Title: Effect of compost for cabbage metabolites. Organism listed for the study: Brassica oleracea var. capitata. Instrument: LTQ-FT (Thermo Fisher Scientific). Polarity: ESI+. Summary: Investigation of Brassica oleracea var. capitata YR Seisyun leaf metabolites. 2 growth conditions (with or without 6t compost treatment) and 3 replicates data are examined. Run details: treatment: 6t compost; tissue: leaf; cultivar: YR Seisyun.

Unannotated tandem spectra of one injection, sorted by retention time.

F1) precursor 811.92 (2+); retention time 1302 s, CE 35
666.29 12
680.47 78
722.82 12
723.54 10
736.75 100
737.50 70
788.64 28
793.70 9
1164.55 11
1165.55 20

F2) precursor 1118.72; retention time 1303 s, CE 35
587.16 44
745.29 45
759.33 16
809.33 7
827.38 19
893.27 14
894.40 24
904.51 61
915.42 64
1100.45 100

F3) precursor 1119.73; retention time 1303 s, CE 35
357.05 11
463.12 14
806.42 21
895.27 25
937.39 36
1083.53 9
1090.56 12
1091.70 47
1101.20 12
1104.50 100

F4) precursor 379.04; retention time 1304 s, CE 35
310.04 35
310.95 100

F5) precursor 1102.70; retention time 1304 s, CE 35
485.26 23
486.22 21
647.29 27
648.27 27
665.24 100
666.35 86
1043.60 12
1044.59 25
1083.79 21
1084.57 43

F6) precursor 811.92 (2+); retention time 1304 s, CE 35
666.22 12
680.20 50
680.98 30
722.92 11
736.78 100
737.51 53
788.32 18
789.05 14
802.24 10
1165.59 22

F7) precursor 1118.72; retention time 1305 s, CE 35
524.06 18
575.43 50
895.46 24
942.13 100
999.17 88
1074.45 49
1082.67 97
1100.56 63

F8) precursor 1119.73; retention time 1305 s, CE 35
404.98 15
673.43 13
739.41 17
822.47 58
939.50 26
957.40 20
1031.57 51
1063.21 18
1083.28 100
1100.85 49

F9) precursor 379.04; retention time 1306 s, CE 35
310.00 32
310.98 100

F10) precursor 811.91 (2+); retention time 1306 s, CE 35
666.26 10
680.45 42
722.89 8
737.00 100
737.94 7
788.57 16
802.19 6
1164.66 7
1165.58 12
1166.60 7

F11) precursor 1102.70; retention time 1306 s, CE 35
485.29 27
486.33 19
647.30 19
648.28 19
665.25 100
666.35 79
1043.39 12
1044.42 15
1083.59 16
1084.54 36

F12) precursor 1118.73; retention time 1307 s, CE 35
920.44 25
956.41 15
1082.20 19
1086.20 30
1088.64 100
1100.42 17
